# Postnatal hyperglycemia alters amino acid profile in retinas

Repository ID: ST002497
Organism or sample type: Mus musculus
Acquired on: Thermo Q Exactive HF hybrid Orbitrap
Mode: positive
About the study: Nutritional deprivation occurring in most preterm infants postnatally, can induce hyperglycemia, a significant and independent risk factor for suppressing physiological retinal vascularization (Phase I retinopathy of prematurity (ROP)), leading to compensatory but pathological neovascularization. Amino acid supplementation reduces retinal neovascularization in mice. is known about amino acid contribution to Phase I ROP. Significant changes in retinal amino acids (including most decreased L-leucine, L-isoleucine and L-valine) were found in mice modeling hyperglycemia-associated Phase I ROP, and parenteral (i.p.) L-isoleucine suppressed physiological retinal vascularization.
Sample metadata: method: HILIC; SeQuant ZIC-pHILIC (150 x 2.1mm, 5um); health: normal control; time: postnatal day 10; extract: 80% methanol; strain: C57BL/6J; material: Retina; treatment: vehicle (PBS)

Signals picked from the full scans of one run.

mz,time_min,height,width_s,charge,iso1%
430.086,12.21,4.1e4,7,-,-
275.867,12.21,4.1e4,6,-,-
395.109,12.21,4.0e4,12,-,-
99.056,12.21,3.9e4,83,-,-
176.230,12.21,3.6e4,11,-,-
96.045,12.21,3.4e4,24,-,-
204.086,12.24,3.3e5,17,-,-
116.071,12.24,2.5e5,29,-,-
511.097,12.24,1.5e5,16,-,-
100.022,12.24,1.1e5,16,-,-
422.036,12.24,1.1e5,14,-,-
114.055,12.24,8.5e4,14,-,-
200.103,12.24,8.5e4,13,-,-
487.155,12.24,6.6e4,10,-,-
252.108,12.24,6.1e4,16,-,-
320.083,12.24,6.0e4,17,-,-
191.985,12.24,5.2e4,13,-,-
359.168,12.24,4.8e4,14,-,-
387.190,12.24,4.6e4,10,-,-
405.009,12.24,4.0e4,14,-,-
216.014,12.24,3.3e4,10,-,-
222.803,12.24,3.2e4,11,-,-
276.200,12.26,2.1e5,10,1,14
177.100,12.26,1.8e5,15,-,-
115.087,12.26,7.5e4,13,-,-
206.079,12.26,5.2e4,11,-,-
451.215,12.26,5.1e4,13,-,-
160.073,12.26,3.4e4,13,-,-
188.055,12.28,1.5e5,14,-,-
234.025,12.28,9.7e4,14,-,-
205.028,12.28,8.5e4,12,-,-
214.014,12.28,7.9e4,23,-,-
159.040,12.28,6.1e4,16,-,-
351.198,12.28,5.3e4,13,-,-
198.123,12.28,4.7e4,35,-,-
214.099,12.28,4.2e4,26,-,-
172.116,12.28,3.6e4,54,-,-
630.071,12.30,2.0e5,19,1,23
227.064,12.30,1.8e5,17,-,-
305.145,12.30,1.8e5,12,1,14
176.062,12.30,1.8e5,14,-,-
142.050,12.30,7.7e4,14,-,-
652.053,12.30,6.4e4,13,-,-
292.102,12.30,5.9e4,13,-,-
319.119,12.30,5.5e4,19,-,-
159.113,12.30,4.5e4,9,-,-
298.052,12.30,4.2e4,21,-,-
615.155,12.32,3.0e5,13,1,19
324.059,12.32,2.3e5,13,1,9
443.134,12.32,6.3e4,17,-,-
274.092,12.32,4.7e4,13,-,-
233.914,12.32,4.5e4,48,-,-
399.286,12.32,3.9e4,15,-,-
257.042,12.35,5.0e4,12,-,-
123.041,12.35,4.3e4,39,-,-
249.046,12.35,3.4e4,13,-,-
336.140,12.37,2.6e5,12,-,-
360.150,12.37,1.3e5,22,1,13
260.053,12.37,1.1e5,12,-,-
637.137,12.37,8.0e4,12,1,20
239.031,12.37,6.8e4,13,-,-
297.034,12.37,4.8e4,16,-,-
358.122,12.39,3.3e5,12,1,14
250.093,12.39,1.6e5,22,1,12
241.129,12.39,1.4e5,15,-,-
180.044,12.39,8.6e4,40,-,-
298.096,12.39,7.2e4,19,-,-
235.913,12.39,4.1e4,39,-,-
246.156,12.39,4.0e4,15,-,-
282.035,12.39,3.6e4,11,-,-
504.180,12.39,3.4e4,12,-,-
272.171,12.39,3.2e4,19,-,-
191.066,12.41,3.7e5,15,1,6
149.056,12.41,6.8e4,15,-,-
164.067,12.41,4.6e4,44,-,-
218.113,12.41,3.7e4,15,-,-
162.984,12.43,4.8e4,37,-,-
332.156,12.46,1.5e5,16,1,12
302.164,12.46,1.2e5,20,-,-
349.054,12.46,5.9e4,14,-,-
137.984,12.46,3.6e4,15,-,-
169.058,12.46,3.6e4,16,-,-
255.064,12.48,3.6e5,11,1,6
365.105,12.48,2.9e5,14,1,15
213.048,12.48,1.5e5,14,-,-
188.115,12.48,7.4e4,14,-,-
169.986,12.48,6.5e4,12,-,-
178.059,12.48,3.8e4,16,-,-
120.066,12.50,2.5e5,75,-,-
128.954,12.50,2.0e5,12,-,-
97.992,12.50,1.2e5,37,-,-
255.008,12.50,1.0e5,12,-,-
162.087,12.50,8.6e4,14,-,-
277.046,12.50,7.6e4,10,-,-
253.008,12.50,5.9e4,14,-,-
146.165,12.50,5.2e4,22,-,-
260.074,12.50,4.3e4,10,-,-
299.028,12.50,3.3e4,11,-,-
238.092,12.50,3.2e4,15,-,-
196.979,12.50,3.2e4,11,-,-
330.073,12.53,8.3e4,20,-,-
284.085,12.53,6.3e4,15,-,-
234.077,12.55,2.5e5,26,-,-
450.158,12.55,1.1e5,13,-,-
218.150,12.55,4.1e4,18,-,-
233.027,12.55,3.2e4,23,-,-
157.080,12.57,3.9e5,26,-,-
185.990,12.57,2.7e5,10,-,-
134.081,12.57,2.1e5,14,-,-
257.074,12.57,1.1e5,11,-,-
241.985,12.57,9.9e4,11,-,-
207.972,12.57,5.7e4,10,-,-
170.012,12.57,4.0e4,12,-,-
263.030,12.57,3.6e4,11,-,-
250.051,12.57,3.4e4,18,-,-
309.138,12.57,3.3e4,31,-,-
378.017,12.57,3.2e4,8,-,-
304.100,12.60,6.2e4,14,-,-
327.009,12.62,1.1e5,11,-,-
273.119,12.62,5.8e4,13,-,-
468.028,12.62,5.3e4,8,-,-
120.966,12.62,4.7e4,13,-,-
488.003,12.62,3.4e4,8,-,-
277.139,12.64,3.3e5,11,1,11
446.046,12.64,2.7e5,8,1,6
106.087,12.64,2.5e5,26,1,4
205.035,12.64,2.1e5,15,-,-
142.057,12.64,1.3e5,8,-,-
364.994,12.64,7.8e4,10,-,-
156.113,12.64,6.2e4,23,-,-
270.100,12.64,3.9e4,13,-,-
241.049,12.67,3.8e5,14,1,7
343.012,12.67,2.0e5,11,-,-
466.021,12.67,1.1e5,8,-,-
587.066,12.67,8.1e4,8,-,-
212.152,12.67,5.6e4,14,-,-
505.236,12.67,4.8e4,13,-,-
181.083,12.67,4.3e4,17,-,-
347.167,12.67,4.3e4,13,-,-
262.026,12.67,4.1e4,18,-,-
523.087,12.67,3.5e4,8,-,-
607.040,12.67,3.2e4,8,-,-
172.072,12.69,3.1e5,15,1,5
565.084,12.69,2.2e5,9,1,9
142.056,12.69,2.1e5,18,-,-
325.092,12.69,1.8e5,10,1,8
292.113,12.69,9.7e4,14,-,-
706.103,12.69,7.4e4,8,-,-
257.153,12.69,6.5e4,43,-,-
382.068,12.69,5.4e4,11,-,-
74.061,12.69,4.3e4,151,-,-
175.124,12.69,3.3e4,12,-,-
685.043,12.69,3.2e4,8,-,-
220.003,12.71,3.9e5,15,-,-
353.114,12.71,3.8e5,9,1,8
141.995,12.71,2.3e5,8,-,-
281.103,12.71,1.1e5,12,-,-
176.079,12.71,3.3e4,15,-,-
282.118,12.74,2.6e5,15,1,13
184.029,12.74,1.2e5,19,-,-
663.061,12.74,6.6e4,7,-,-
522.041,12.74,5.7e4,10,-,-
761.037,12.74,3.4e4,7,-,-
249.053,12.74,3.3e4,12,-,-
212.039,12.76,5.7e4,16,-,-
261.119,12.76,3.4e4,14,-,-
230.096,12.78,7.8e4,97,-,-
372.045,12.78,7.2e4,12,-,-
422.978,12.78,6.8e4,14,-,-
248.053,12.78,5.7e4,14,-,-
403.004,12.78,4.1e4,14,-,-
620.019,12.78,3.6e4,8,-,-
221.077,12.80,1.8e5,14,1,8
97.029,12.80,1.4e5,12,-,-
381.022,12.80,5.8e4,9,-,-
545.987,12.80,4.7e4,14,-,-
213.015,12.80,4.3e4,14,-,-
184.120,12.80,4.2e4,10,-,-
163.061,12.80,3.8e4,31,-,-
271.105,12.80,3.7e4,21,-,-
478.999,12.80,3.6e4,9,-,-
210.060,12.80,3.5e4,16,-,-
465.078,12.80,3.2e4,11,-,-
324.059,12.83,3.9e5,12,1,8
141.995,12.83,2.3e5,7,-,-
338.076,12.83,1.5e5,11,1,10
299.970,12.83,1.0e5,19,-,-
184.117,12.83,8.9e4,22,-,-
337.980,12.83,6.2e4,12,-,-
192.050,12.83,5.4e4,13,-,-
240.003,12.85,8.9e4,12,-,-
212.150,12.85,4.6e4,23,-,-
149.023,12.85,3.4e4,151,-,-
502.945,12.87,5.8e4,11,-,-
248.087,12.87,5.5e4,20,-,-
145.019,12.89,4.1e4,12,-,-
285.021,12.89,3.9e4,12,-,-
116.011,12.92,1.2e5,16,-,-
245.038,12.92,1.2e5,16,-,-
459.903,12.92,7.8e4,12,-,-
379.936,12.92,7.6e4,16,-,-
140.011,12.92,6.5e4,19,-,-
196.961,12.92,4.3e4,16,-,-
278.063,12.92,3.5e4,15,-,-
98.985,12.94,1.8e5,16,-,-
336.894,12.94,8.3e4,20,-,-
481.885,12.94,3.6e4,14,-,-
274.071,12.94,3.5e4,15,-,-
416.860,12.96,4.0e4,15,-,-
335.073,13.01,2.2e5,12,1,9
353.920,13.01,5.3e4,23,-,-
358.876,13.01,4.6e4,23,-,-
438.842,13.01,3.4e4,15,-,-
256.927,13.03,1.5e5,24,-,-
279.686,13.03,9.0e4,26,-,-
459.115,13.03,4.0e4,12,-,-
278.909,13.07,7.8e4,23,-,-
152.071,13.07,3.4e4,15,-,-
198.076,13.10,4.8e4,16,-,-
233.113,13.16,2.7e5,13,1,8
184.119,13.16,4.2e4,30,-,-
280.187,13.16,3.5e4,23,-,-
176.961,13.19,2.5e5,52,-,-
137.046,13.19,1.0e5,141,-,-
348.140,13.19,7.1e4,14,-,-
380.112,13.19,5.8e4,15,-,-
759.174,13.19,5.2e4,19,-,-
572.270,13.19,4.3e4,18,-,-
338.902,13.19,3.6e4,22,-,-
193.988,13.19,3.4e4,59,-,-
948.215,13.21,1.7e5,25,2,69
324.059,13.21,1.5e5,14,1,9
469.050,13.21,7.6e4,12,-,-
329.156,13.21,4.9e4,15,-,-
346.041,13.21,4.5e4,12,-,-
572.521,13.21,4.2e4,18,-,-
380.858,13.21,3.8e4,22,-,-
237.016,13.21,3.2e4,11,-,-
948.465,13.23,1.6e5,32,1,9
273.037,13.23,6.1e4,14,-,-
389.132,13.23,5.4e4,15,-,-
758.572,13.23,3.1e4,21,-,-
508.003,13.25,9.8e4,20,1,10
947.964,13.25,8.6e4,19,-,-
313.029,13.25,4.3e4,12,-,-
777.634,13.25,4.0e4,24,2,135
758.773,13.28,5.3e4,21,-,-
343.040,13.28,4.7e4,14,-,-
218.125,13.28,4.0e4,15,-,-
321.058,13.28,4.0e4,13,-,-
205.082,13.30,1.6e5,14,1,7
303.047,13.30,9.1e4,15,-,-
777.885,13.30,6.3e4,21,2,51
262.050,13.33,1.2e5,41,-,-
522.203,13.33,7.5e4,18,1,16
758.973,13.33,6.0e4,26,-,-
276.155,13.35,1.7e5,15,1,10
122.027,13.35,1.1e5,92,-,-
948.966,13.35,7.1e4,29,-,-
527.158,13.35,3.4e4,17,-,-
611.027,13.37,3.9e4,20,1,21
405.009,13.42,3.9e5,15,1,9
589.045,13.42,2.0e5,17,1,17
190.118,13.42,5.9e4,14,-,-
665.039,13.42,5.6e4,17,-,-
212.151,13.42,4.7e4,25,-,-
233.149,13.45,1.9e5,11,1,9
562.155,13.45,8.7e4,15,1,21
204.056,13.45,8.3e4,21,-,-
219.134,13.45,7.2e4,12,-,-
484.117,13.45,6.4e4,18,1,21
706.513,13.45,5.5e4,38,-,-
359.085,13.45,4.3e4,12,-,-
245.082,13.45,4.1e4,19,-,-
426.991,13.45,3.5e4,15,-,-
176.038,13.47,2.1e5,11,-,-
304.161,13.47,4.5e4,17,-,-
210.097,13.47,3.6e4,42,-,-
274.014,13.49,1.5e5,12,1,6
105.043,13.49,7.8e4,35,-,-
191.066,13.51,4.0e5,14,1,5
366.096,13.51,3.9e4,12,-,-
572.769,13.51,3.9e4,36,2,36
262.139,13.51,3.7e4,12,-,-
383.116,13.53,1.4e5,18,-,-
319.113,13.53,6.1e4,14,1,13
245.056,13.53,4.7e4,16,-,-
618.199,13.56,1.7e5,41,-,-
291.119,13.56,1.6e5,12,1,10
323.011,13.56,6.1e4,22,-,-
341.095,13.56,3.2e4,12,-,-
213.048,13.58,3.8e4,12,-,-
386.047,13.63,1.6e5,12,1,10
618.325,13.63,1.3e5,31,-,-
152.057,13.63,1.1e5,16,-,-
549.399,13.63,3.5e4,24,-,-
618.074,13.65,2.2e5,35,-,-
706.083,13.65,1.3e5,42,-,-
240.925,13.65,8.2e4,21,-,-
300.891,13.65,4.5e4,18,-,-
538.084,13.65,3.9e4,12,-,-
587.619,13.65,3.4e4,16,3,84
142.948,13.67,3.5e5,17,-,-
617.949,13.67,2.1e5,39,-,-
262.907,13.67,7.3e4,16,-,-
198.943,13.67,6.5e4,43,-,-
313.111,13.67,4.7e4,11,-,-
164.930,13.70,5.9e4,17,-,-
278.063,13.74,7.2e4,20,-,-
744.083,13.76,9.5e4,16,1,27
705.797,13.76,4.6e4,39,-,-
618.575,13.76,3.8e4,19,-,-
171.149,13.79,2.8e5,169,-,-
277.185,13.79,1.7e5,6,1,15
372.545,13.79,1.5e5,16,2,25
123.056,13.79,9.8e4,31,-,-
706.370,13.79,8.6e4,42,-,-
447.038,13.79,7.2e4,15,-,-
339.345,13.79,3.2e4,493,-,-
408.161,13.82,2.0e5,14,1,16
617.823,13.82,1.8e5,38,-,-
277.018,13.82,1.5e5,9,-,-
239.139,13.82,1.4e5,731,-,-
538.168,13.82,1.3e5,16,1,25
706.227,13.82,1.2e5,35,-,-
705.940,13.82,9.0e4,37,-,-
102.055,13.82,8.8e4,16,-,-
305.000,13.82,8.1e4,14,-,-
617.698,13.82,8.0e4,31,1,36
304.025,13.82,7.3e4,12,-,-
618.450,13.82,6.4e4,27,-,-
475.203,13.82,6.3e4,13,-,-
349.061,13.82,6.0e4,16,-,-
375.114,13.82,5.0e4,13,-,-
609.189,13.82,4.9e4,10,-,-
823.597,13.82,4.2e4,13,-,-
419.043,13.82,4.1e4,18,-,-
488.164,13.82,3.8e4,13,-,-
88.040,13.82,3.7e4,13,-,-
706.656,13.82,3.5e4,31,-,-
446.117,13.82,3.5e4,13,-,-
626.215,13.82,3.2e4,9,-,-
245.076,13.82,3.2e4,12,-,-
84.045,13.85,4.2e5,16,-,-
287.087,13.85,2.2e5,12,1,10
343.053,13.85,2.2e5,14,1,12
260.076,13.85,1.4e5,13,-,-
322.124,13.85,1.1e5,10,1,13
306.095,13.85,9.0e4,12,-,-
603.176,13.85,8.7e4,12,1,24
241.082,13.85,5.5e4,9,-,-
212.150,13.85,4.7e4,20,-,-
269.077,13.85,4.4e4,12,-,-
171.076,13.85,4.4e4,14,-,-
212.040,13.85,3.4e4,27,-,-
158.045,13.85,3.4e4,13,-,-
823.428,13.85,3.2e4,32,3,142
278.100,13.87,1.2e5,14,-,-
214.071,13.87,7.1e4,13,-,-
315.058,13.87,3.2e4,16,-,-
488.191,13.89,8.8e4,14,-,-
321.066,13.89,6.7e4,17,-,-
352.117,13.89,5.9e4,14,-,-
553.199,13.89,5.6e4,10,-,-
305.196,13.89,5.5e4,13,-,-
320.108,13.89,4.7e4,16,-,-
298.052,13.89,4.5e4,15,-,-
731.186,13.89,3.9e4,11,-,-
243.026,13.89,3.3e4,16,-,-
703.191,13.89,3.2e4,8,-,-
431.102,13.92,2.9e5,15,-,-
277.184,13.92,1.6e5,5,-,-
471.085,13.92,6.6e4,14,1,20
404.025,13.96,9.3e4,17,1,12
212.152,13.96,4.3e4,7,-,-
234.077,13.98,2.1e5,51,1,7
334.035,13.98,1.1e5,17,-,-
263.087,14.00,1.7e5,24,-,-
370.073,14.00,7.2e4,16,-,-
471.059,14.00,6.7e4,17,-,-
347.167,14.00,5.7e4,16,-,-
453.084,14.00,5.2e4,18,-,-
104.088,14.03,1.9e5,7,-,-
105.104,14.05,4.8e4,8,-,-
243.074,14.07,1.3e5,41,-,-
291.082,14.07,1.2e5,12,1,14
114.128,14.07,9.4e4,28,-,-
336.140,14.07,5.0e4,14,-,-
462.194,14.07,3.7e4,14,-,-
104.127,14.09,3.2e5,5,-,-
313.064,14.09,1.0e5,11,-,-
104.126,14.12,2.8e5,11,-,-
249.071,14.14,7.8e4,12,-,-
164.008,14.14,6.2e4,35,-,-
300.891,14.14,5.8e4,22,-,-
537.099,14.14,5.5e4,20,-,-
74.109,14.14,3.3e4,12,-,-
164.930,14.16,1.6e5,22,-,-
240.924,14.16,8.4e4,27,-,-
290.098,14.16,6.5e4,13,-,-
